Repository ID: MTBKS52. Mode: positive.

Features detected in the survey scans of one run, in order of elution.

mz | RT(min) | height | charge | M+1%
1346.676 | 17.64 | 1.9e1 | - | -
1112.798 | 17.64 | 1.4e1 | - | -
595.587 | 17.65 | 5.7e1 | - | -
658.633 | 17.65 | 5.6e1 | 1 | 49
1178.786 | 17.65 | 5.6e1 | - | -
1382.741 | 17.65 | 4.6e1 | - | -
571.504 | 17.65 | 3.3e1 | - | -
1450.707 | 17.65 | 3.1e1 | - | -
1315.745 | 17.65 | 1.8e1 | - | -
1247.767 | 17.65 | 1.4e1 | - | -
741.867 | 17.66 | 5.6e1 | - | -
591.559 | 17.66 | 5.4e1 | - | -
877.846 | 17.66 | 5.1e1 | - | -
628.568 | 17.66 | 4.8e1 | - | -
619.585 | 17.66 | 4.4e1 | - | -
938.769 | 17.66 | 4.2e1 | - | -
587.530 | 17.66 | 2.9e1 | - | -
1076.797 | 17.66 | 2.3e1 | - | -
808.809 | 17.66 | 2.1e1 | - | -
1285.761 | 17.66 | 1.9e1 | - | -
469.921 | 17.67 | 6.2e1 | - | -
520.475 | 17.67 | 4.3e1 | - | -
651.661 | 17.67 | 3.6e1 | - | -
786.808 | 17.67 | 3.0e1 | - | -
940.815 | 17.67 | 2.9e1 | - | -
650.853 | 17.67 | 2.1e1 | - | -
513.521 | 17.67 | 2.0e1 | - | -
574.534 | 17.67 | 6.1e1 | - | -
663.651 | 17.67 | 4.4e1 | - | -
506.466 | 17.67 | 3.9e1 | - | -
1217.780 | 17.67 | 2.3e1 | - | -
1179.796 | 17.67 | 2.2e1 | - | -
507.476 | 17.67 | 2.2e1 | - | -
840.837 | 17.67 | 2.0e1 | - | -
637.642 | 17.68 | 5.9e1 | - | -
1314.745 | 17.68 | 5.5e1 | - | -
549.514 | 17.68 | 4.1e1 | - | -
546.502 | 17.68 | 3.9e1 | - | -
1518.699 | 17.68 | 3.2e1 | - | -
443.331 | 17.68 | 2.9e1 | - | -
700.680 | 17.68 | 2.8e1 | - | -
1144.777 | 17.68 | 2.2e1 | - | -
558.477 | 17.68 | 1.9e1 | - | -
1262.717 | 17.68 | 1.9e1 | - | -
1247.745 | 17.68 | 1.9e1 | - | -
545.466 | 17.68 | 1.7e1 | - | -
588.546 | 17.69 | 5.7e1 | - | -
619.597 | 17.69 | 5.3e1 | - | -
809.851 | 17.69 | 4.7e1 | - | -
579.553 | 17.69 | 4.4e1 | - | -
945.824 | 17.69 | 3.8e1 | - | -
1074.745 | 17.69 | 3.2e1 | - | -
559.490 | 17.69 | 2.5e1 | - | -
1058.775 | 17.69 | 2.4e1 | - | -
527.540 | 17.69 | 2.3e1 | - | -
1550.656 | 17.69 | 1.5e1 | - | -
565.542 | 17.70 | 4.8e1 | - | -
686.637 | 17.70 | 4.3e1 | - | -
572.507 | 17.70 | 4.2e1 | - | -
668.617 | 17.70 | 3.6e1 | - | -
661.641 | 17.70 | 3.4e1 | - | -
657.590 | 17.70 | 3.2e1 | - | -
1217.761 | 17.70 | 3.1e1 | - | -
756.742 | 17.70 | 1.5e1 | - | -
635.620 | 17.71 | 4.8e1 | - | -
666.809 | 17.71 | 3.5e1 | - | -
1142.737 | 17.71 | 3.1e1 | - | -
521.479 | 17.71 | 2.9e1 | - | -
242.927 | 17.71 | 2.5e1 | - | -
446.882 | 17.71 | 2.3e1 | - | -
640.565 | 17.71 | 2.2e1 | - | -
585.509 | 17.71 | 2.2e1 | - | -
839.820 | 17.71 | 2.2e1 | - | -
686.438 | 17.71 | 1.8e1 | - | -
1236.715 | 17.71 | 1.3e1 | - | -
666.676 | 17.72 | 5.1e1 | - | -
1013.813 | 17.72 | 3.5e1 | - | -
651.876 | 17.72 | 2.1e1 | - | -
854.797 | 17.72 | 1.9e1 | - | -
544.474 | 17.72 | 1.9e1 | - | -
663.451 | 17.72 | 1.7e1 | - | -
603.563 | 17.72 | 4.1e1 | - | -
663.662 | 17.72 | 3.6e1 | - | -
654.591 | 17.72 | 3.5e1 | - | -
702.676 | 17.72 | 3.5e1 | - | -
1285.757 | 17.72 | 1.6e1 | - | -
493.453 | 17.72 | 1.3e1 | - | -
734.785 | 17.73 | 5.3e1 | 1 | 32
551.530 | 17.73 | 5.2e1 | - | -
614.567 | 17.73 | 5.0e1 | - | -
690.677 | 17.73 | 4.8e1 | - | -
692.696 | 17.73 | 4.5e1 | - | -
670.631 | 17.73 | 4.4e1 | - | -
589.542 | 17.73 | 3.9e1 | - | -
532.489 | 17.73 | 3.5e1 | - | -
523.496 | 17.73 | 2.9e1 | - | -
673.619 | 17.73 | 2.6e1 | - | -
511.500 | 17.73 | 2.3e1 | - | -
501.395 | 17.73 | 1.2e1 | - | -
574.533 | 17.74 | 6.0e1 | - | -
469.921 | 17.74 | 5.1e1 | - | -
537.909 | 17.74 | 4.4e1 | - | -
498.499 | 17.74 | 3.9e1 | - | -
401.946 | 17.74 | 3.3e1 | - | -
730.714 | 17.74 | 1.9e1 | - | -
682.596 | 17.74 | 1.7e1 | - | -
577.558 | 17.75 | 5.4e1 | - | -
546.499 | 17.75 | 4.9e1 | - | -
520.489 | 17.75 | 4.5e1 | - | -
584.603 | 17.75 | 3.9e1 | - | -
611.610 | 17.75 | 3.8e1 | - | -
556.585 | 17.75 | 3.6e1 | - | -
518.462 | 17.75 | 3.2e1 | - | -
529.426 | 17.75 | 2.2e1 | - | -
483.482 | 17.75 | 1.6e1 | - | -
607.600 | 17.76 | 5.4e1 | - | -
672.634 | 17.76 | 4.9e1 | - | -
494.475 | 17.76 | 3.3e1 | - | -
698.642 | 17.76 | 3.3e1 | - | -
149.932 | 17.76 | 1.5e1 | - | -
227.953 | 17.76 | 1.4e1 | - | -
581.580 | 17.77 | 5.3e1 | - | -
642.594 | 17.77 | 5.2e1 | - | -
600.543 | 17.77 | 4.3e1 | - | -
629.571 | 17.77 | 3.8e1 | - | -
684.635 | 17.77 | 3.3e1 | - | -
492.445 | 17.77 | 3.0e1 | - | -
484.487 | 17.77 | 2.8e1 | - | -
521.474 | 17.77 | 2.6e1 | - | -
710.657 | 17.77 | 2.4e1 | - | -
559.498 | 17.77 | 1.9e1 | - | -
338.349 | 17.77 | 1.6e1 | - | -
628.578 | 17.78 | 4.5e1 | - | -
659.614 | 17.78 | 4.4e1 | - | -
544.490 | 17.78 | 3.0e1 | - | -
626.556 | 17.78 | 3.0e1 | - | -
679.689 | 17.78 | 2.3e1 | - | -
1142.720 | 17.78 | 2.2e1 | - | -
694.711 | 17.78 | 3.8e1 | - | -
579.561 | 17.79 | 5.4e1 | - | -
605.571 | 17.79 | 4.7e1 | - | -
652.662 | 17.80 | 6.0e1 | - | -
688.678 | 17.80 | 4.8e1 | - | -
103.507 | 17.82 | 5.7e1 | - | -
377.802 | 17.82 | 4.0e1 | - | -
535.726 | 17.82 | 3.1e1 | - | -
243.891 | 17.83 | 4.6e1 | - | -
139.924 | 17.83 | 3.0e1 | - | -
404.801 | 17.83 | 6.1e1 | - | -
178.991 | 17.83 | 3.7e1 | - | -
109.023 | 17.84 | 3.0e1 | - | -
512.815 | 17.84 | 2.3e1 | - | -
363.793 | 17.85 | 5.1e1 | - | -
358.818 | 17.85 | 3.2e1 | - | -
213.889 | 17.86 | 4.7e1 | - | -
153.004 | 17.86 | 2.8e1 | - | -
136.461 | 17.86 | 2.0e1 | - | -
125.467 | 17.86 | 1.2e1 | - | -
360.814 | 17.87 | 1.0e1 | - | -
110.520 | 17.88 | 5.5e1 | - | -
375.802 | 17.88 | 2.9e1 | - | -
370.836 | 17.88 | 2.3e1 | - | -
308.875 | 17.88 | 1.9e1 | - | -
163.994 | 17.89 | 4.4e1 | - | -
296.859 | 17.89 | 3.7e1 | - | -
411.768 | 17.89 | 2.3e1 | - | -
321.883 | 17.89 | 1.3e1 | - | -
130.011 | 17.89 | 1.2e1 | - | -
140.956 | 17.90 | 2.7e1 | - | -
396.786 | 17.90 | 1.7e1 | - | -
112.521 | 17.90 | 1.3e1 | - | -
140.962 | 17.91 | 4.2e1 | - | -
176.969 | 17.91 | 2.8e1 | - | -
423.794 | 17.91 | 1.4e1 | - | -
138.994 | 17.92 | 4.7e1 | - | -
492.721 | 17.92 | 2.1e1 | - | -
449.804 | 17.92 | 1.6e1 | - | -
380.802 | 17.92 | 1.4e1 | - | -
304.889 | 17.93 | 5.6e1 | - | -
126.959 | 17.93 | 2.7e1 | - | -
525.712 | 17.93 | 2.3e1 | - | -
112.517 | 17.93 | 1.1e1 | - | -
156.969 | 17.94 | 4.8e1 | - | -
263.870 | 17.94 | 4.7e1 | - | -
127.967 | 17.94 | 3.2e1 | - | -
230.888 | 17.94 | 2.7e1 | - | -
136.460 | 17.94 | 1.9e1 | - | -
105.959 | 17.94 | 1.7e1 | - | -
206.429 | 17.94 | 1.9e1 | - | -
225.889 | 17.94 | 1.7e1 | - | -
451.790 | 17.95 | 3.2e1 | - | -
309.843 | 17.95 | 3.0e1 | - | -
409.790 | 17.95 | 1.6e1 | - | -
455.760 | 17.96 | 5.2e1 | - | -
146.977 | 17.96 | 3.6e1 | - | -
131.970 | 17.96 | 3.2e1 | - | -
539.700 | 17.96 | 1.8e1 | - | -
507.725 | 17.96 | 1.5e1 | - | -
236.945 | 17.97 | 3.2e1 | - | -
607.648 | 17.97 | 2.3e1 | - | -
